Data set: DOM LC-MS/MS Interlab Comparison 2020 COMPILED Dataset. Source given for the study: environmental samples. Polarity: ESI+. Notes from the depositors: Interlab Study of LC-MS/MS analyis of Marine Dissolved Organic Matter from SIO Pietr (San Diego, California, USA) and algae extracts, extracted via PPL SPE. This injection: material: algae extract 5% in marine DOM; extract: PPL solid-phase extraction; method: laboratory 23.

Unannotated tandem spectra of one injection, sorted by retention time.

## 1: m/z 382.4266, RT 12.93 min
DOMINANT [above 50% of base peak]: m/z 173.155 / 285.208 / 365.292
MAJOR [20-50%]: m/z 380.245
MINOR [5-20%]: m/z 175.134 / 231.197 / 283.192 / 330.266 / 335.187 / 335.224 / 337.201 / 347.187 / 353.198 / 355.250 / 365.198 / 365.235 / 366.295 / 367.214

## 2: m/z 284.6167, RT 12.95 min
DOMINANT [above 50% of base peak]: m/z 235.171
MINOR [5-20%]: m/z 173.133 / 187.149 / 189.165 / 191.144 / 195.103 / 205.160 / 207.176 / 209.155 / 215.144 / 217.160 / 233.155 / 236.174 / 247.171 / 251.166 / 253.181 / 265.181 / 267.197

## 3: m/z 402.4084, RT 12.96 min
DOMINANT [above 50% of base peak]: m/z 235.171 / 335.224
MAJOR [20-50%]: m/z 247.171 / 275.202 / 283.192 / 303.197 / 321.208 / 336.227 / 353.234 / 367.250
MINOR [5-20%]: m/z 173.133 / 215.144 / 236.174 / 241.145 / 285.205 / 322.211 / 323.187 / 354.238

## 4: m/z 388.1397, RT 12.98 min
DOMINANT [above 50% of base peak]: m/z 235.171
MAJOR [20-50%]: m/z 321.208 / 339.219
MINOR [5-20%]: m/z 173.133 / 205.160 / 209.155 / 289.181 / 307.192 / 319.228 / 321.244 / 322.211 / 337.203 / 353.234 / 357.229 / 369.208 / 371.224 / 371.245 / 373.204

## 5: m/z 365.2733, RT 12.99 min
DOMINANT [above 50% of base peak]: m/z 235.171 / 363.216
MAJOR [20-50%]: m/z 205.160 / 285.186 / 301.181 / 315.197 / 317.176 / 317.213 / 331.192 / 335.187 / 349.203 / 363.180
MINOR [5-20%]: m/z 176.970 / 257.155 / 271.171 / 317.117 / 333.172

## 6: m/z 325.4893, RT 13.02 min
DOMINANT [above 50% of base peak]: m/z 237.114
MAJOR [20-50%]: m/z 269.140 / 293.176
MINOR [5-20%]: m/z 209.118 / 238.117
TRACE [below 5%]: m/z 270.143 / 275.166 / 277.218 / 294.180

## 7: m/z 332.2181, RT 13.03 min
DOMINANT [above 50% of base peak]: m/z 269.140 / 269.176 / 325.203
MAJOR [20-50%]: m/z 238.117 / 251.166 / 283.192
MINOR [5-20%]: m/z 209.118 / 237.114 / 249.186 / 252.169 / 270.180 / 281.213 / 284.195 / 294.180
TRACE [below 5%]: m/z 233.155 / 263.202 / 275.166 / 301.181

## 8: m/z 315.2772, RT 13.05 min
DOMINANT [above 50% of base peak]: m/z 251.166 / 267.197 / 269.176
MAJOR [20-50%]: m/z 249.186 / 281.213
MINOR [5-20%]: m/z 181.160 / 187.113 / 187.149 / 205.160 / 215.144 / 223.171 / 233.155 / 239.202 / 250.190 / 252.169 / 268.200 / 270.180 / 277.218

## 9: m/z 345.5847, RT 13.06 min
DOMINANT [above 50% of base peak]: m/z 251.202 / 297.208 / 299.187
MAJOR [20-50%]: m/z 155.108 / 171.139 / 183.139 / 203.129 / 219.176 / 225.113 / 265.181 / 267.197 / 277.218 / 279.197 / 279.233 / 281.176 / 295.229 / 298.211 / 309.244

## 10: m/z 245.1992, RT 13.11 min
DOMINANT [above 50% of base peak]: m/z 201.205
MAJOR [20-50%]: m/z 153.128 / 231.160
MINOR [5-20%]: m/z 163.113 / 200.202 / 213.150
TRACE [below 5%]: m/z 164.116 / 175.149 / 181.123 / 185.155 / 232.164

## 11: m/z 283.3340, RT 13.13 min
DOMINANT [above 50% of base peak]: m/z 201.205
MAJOR [20-50%]: m/z 189.165 / 235.171 / 271.192
MINOR [5-20%]: m/z 153.128 / 199.149 / 205.160 / 207.176 / 217.160 / 253.181
TRACE [below 5%]: m/z 175.149 / 203.144 / 213.150 / 223.171 / 233.155 / 236.174 / 251.166 / 272.195

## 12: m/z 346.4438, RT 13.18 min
DOMINANT [above 50% of base peak]: m/z 251.202
MAJOR [20-50%]: m/z 219.176 / 297.208 / 332.245
MINOR [5-20%]: m/z 201.165 / 203.181 / 220.179 / 221.191 / 252.205 / 253.218 / 265.181 / 279.197 / 283.192 / 329.234
TRACE [below 5%]: m/z 166.123 / 185.155 / 247.171 / 298.211

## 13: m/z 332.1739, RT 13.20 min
DOMINANT [above 50% of base peak]: m/z 269.176
MAJOR [20-50%]: m/z 251.166 / 283.192
MINOR [5-20%]: m/z 252.169 / 270.180 / 284.195
TRACE [below 5%]: m/z 281.213 / 297.208

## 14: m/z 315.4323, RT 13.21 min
DOMINANT [above 50% of base peak]: m/z 269.176 / 283.192
MAJOR [20-50%]: m/z 251.166
MINOR [5-20%]: m/z 169.106 / 195.175 / 221.191 / 223.171 / 233.155 / 235.171 / 249.186 / 252.169 / 267.197 / 270.180 / 281.213 / 284.195 / 285.208 / 313.237
TRACE [below 5%]: m/z 229.127

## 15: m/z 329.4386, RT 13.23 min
DOMINANT [above 50% of base peak]: m/z 269.176
MAJOR [20-50%]: m/z 201.165 / 219.176 / 251.166 / 251.202 / 265.181 / 283.192
MINOR [5-20%]: m/z 202.168 / 203.181 / 220.179 / 221.191 / 229.160 / 247.171 / 252.205 / 266.185 / 281.213 / 284.195 / 297.208

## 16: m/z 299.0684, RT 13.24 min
DOMINANT [above 50% of base peak]: m/z 249.186 / 268.229
MAJOR [20-50%]: m/z 219.176
MINOR [5-20%]: m/z 189.165 / 201.165 / 203.181 / 221.191 / 231.176 / 235.171 / 247.171 / 250.190 / 250.218 / 251.166 / 251.202 / 265.181 / 267.197 / 269.232 / 285.208

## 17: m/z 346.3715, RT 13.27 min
DOMINANT [above 50% of base peak]: m/z 251.202 / 297.208
MAJOR [20-50%]: m/z 219.176 / 265.181 / 283.192
MINOR [5-20%]: m/z 189.113 / 201.165 / 203.129 / 203.181 / 221.191 / 229.145 / 245.176 / 247.171 / 252.205 / 253.218 / 295.228 / 297.150 / 298.211

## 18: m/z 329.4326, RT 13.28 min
DOMINANT [above 50% of base peak]: m/z 265.181 / 281.213
MAJOR [20-50%]: m/z 247.171 / 251.202 / 283.192 / 297.208
MINOR [5-20%]: m/z 167.144 / 201.165 / 219.176 / 221.191 / 229.145 / 237.186 / 245.176 / 253.218 / 263.202 / 279.197 / 282.216 / 295.228

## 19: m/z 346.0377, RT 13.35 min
DOMINANT [above 50% of base peak]: m/z 265.181 / 283.192
MAJOR [20-50%]: m/z 297.208
MINOR [5-20%]: m/z 266.185 / 284.195 / 295.229 / 298.211 / 327.255
TRACE [below 5%]: m/z 247.171 / 263.202 / 277.218 / 291.255 / 295.192 / 299.223 / 313.237 / 315.197 / 329.234 / 330.237

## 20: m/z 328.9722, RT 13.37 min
DOMINANT [above 50% of base peak]: m/z 265.181 / 283.192
MINOR [5-20%]: m/z 247.171 / 263.202 / 266.185 / 281.213 / 284.195
TRACE [below 5%]: m/z 195.175 / 201.165 / 211.149 / 219.176 / 229.160 / 237.186 / 263.166 / 279.197 / 282.216 / 295.228 / 297.208

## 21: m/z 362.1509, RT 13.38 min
DOMINANT [above 50% of base peak]: m/z 185.155 / 281.176 / 283.192 / 295.192 / 313.203 / 331.213
MAJOR [20-50%]: m/z 153.128 / 265.218 / 296.195 / 311.223 / 360.225
MINOR [5-20%]: m/z 161.082 / 203.165 / 282.180 / 293.213 / 299.187 / 332.217 / 345.229

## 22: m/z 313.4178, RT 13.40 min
DOMINANT [above 50% of base peak]: m/z 263.202 / 281.213
MAJOR [20-50%]: m/z 283.192
MINOR [5-20%]: m/z 153.128 / 169.106 / 185.155 / 217.196 / 245.191 / 249.186 / 253.218 / 261.186 / 264.205 / 279.197 / 281.176 / 282.216 / 285.208 / 295.192 / 295.228

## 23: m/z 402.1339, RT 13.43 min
DOMINANT [above 50% of base peak]: m/z 303.197 / 335.224 / 365.232
MAJOR [20-50%]: m/z 336.227 / 353.234 / 367.250 / 371.281 / 393.263
MINOR [5-20%]: m/z 313.237 / 333.244 / 349.237 / 355.226 / 367.211 / 379.248 / 386.292 / 391.214 / 397.261 / 399.277

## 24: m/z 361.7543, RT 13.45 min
DOMINANT [above 50% of base peak]: m/z 265.218 / 279.197 / 311.223
MAJOR [20-50%]: m/z 312.227
MINOR [5-20%]: m/z 153.092 / 203.129 / 215.181 / 217.196 / 227.166 / 233.191 / 235.207 / 261.186 / 266.221 / 267.233 / 280.200 / 293.213 / 313.203 / 343.250

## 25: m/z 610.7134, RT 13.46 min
DOMINANT [above 50% of base peak]: m/z 355.072
MAJOR [20-50%]: m/z 356.071
MINOR [5-20%]: m/z 204.063 / 217.196 / 235.207 / 279.197 / 280.201 / 299.064 / 305.094 / 311.223 / 356.076 / 357.068 / 371.103
TRACE [below 5%]: m/z 176.970 / 239.096 / 267.233 / 403.212

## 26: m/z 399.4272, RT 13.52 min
DOMINANT [above 50% of base peak]: m/z 199.074 / 299.164
MINOR [5-20%]: m/z 300.167
TRACE [below 5%]: m/z 200.078 / 225.090 / 243.101

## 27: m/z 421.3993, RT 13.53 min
DOMINANT [above 50% of base peak]: m/z 299.164
MAJOR [20-50%]: m/z 321.146
MINOR [5-20%]: m/z 155.138 / 199.074 / 211.120 / 400.256 / 419.243 / 419.279
TRACE [below 5%]: m/z 203.046 / 322.149 / 419.206

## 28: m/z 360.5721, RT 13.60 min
DOMINANT [above 50% of base peak]: m/z 265.218 / 311.224
MAJOR [20-50%]: m/z 279.197
MINOR [5-20%]: m/z 185.082 / 203.129 / 215.181 / 217.196 / 233.191 / 235.207 / 261.186 / 266.221 / 267.233 / 280.200 / 293.213 / 297.208 / 312.227 / 343.250
TRACE [below 5%]: m/z 313.203

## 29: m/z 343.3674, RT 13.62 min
DOMINANT [above 50% of base peak]: m/z 279.197
MAJOR [20-50%]: m/z 215.181 / 233.191 / 261.186 / 265.218 / 266.221 / 295.228 / 297.208 / 311.224 / 330.212
MINOR [5-20%]: m/z 217.196 / 234.195 / 235.207 / 251.202 / 265.181 / 277.218 / 280.200 / 283.192

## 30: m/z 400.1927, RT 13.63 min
DOMINANT [above 50% of base peak]: m/z 271.156
MAJOR [20-50%]: m/z 383.281
MINOR [5-20%]: m/z 199.074 / 272.159 / 279.197 / 299.163 / 311.224 / 351.255 / 376.272 / 384.285
TRACE [below 5%]: m/z 165.092 / 169.123 / 319.229 / 333.244 / 342.245 / 349.240 / 353.234 / 367.286
